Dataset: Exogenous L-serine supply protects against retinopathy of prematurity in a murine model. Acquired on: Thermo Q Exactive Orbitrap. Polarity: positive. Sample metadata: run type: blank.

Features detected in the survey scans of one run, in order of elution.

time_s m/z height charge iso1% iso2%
591 124.100 2.1e4 - - -
591 145.099 2.1e4 - - -
591 146.948 2.0e4 - - -
591 229.143 9.0e3 - - -
591 105.102 7.4e3 - - -
591 236.909 6.7e3 - - -
591 283.044 6.2e3 - - -
592 145.014 4.2e4 - - -
592 118.065 3.8e4 - - -
592 95.049 3.0e4 - - -
592 204.062 9.3e3 - - -
592 266.074 6.2e3 - - -
592 108.081 6.1e3 - - -
592 184.060 5.9e3 - - -
594 147.043 4.2e4 - - -
594 226.044 2.3e4 - - -
594 130.067 1.4e4 - - -
594 121.065 9.4e3 - - -
594 191.104 7.4e3 - - -
594 127.076 6.8e3 - - -
594 308.090 6.8e3 - - -
594 221.860 5.9e3 - - -
595 174.084 2.3e4 - - -
595 242.018 7.8e3 - - -
596 213.097 6.2e3 - - -
599 175.057 1.4e4 - - -
599 103.087 6.5e3 - - -
600 148.096 1.8e4 - - -
600 164.995 6.5e3 - - -
600 235.168 5.9e3 - - -
602 160.901 2.2e4 - - -
602 288.202 1.5e4 - - -
602 259.189 6.4e3 - - -
603 236.148 4.5e4 1 13 -
603 144.950 4.2e4 - - -
603 122.057 1.2e4 - - -
603 203.102 7.9e3 - - -
603 264.954 7.7e3 - - -
603 229.117 7.6e3 - - -
603 111.117 7.5e3 - - -
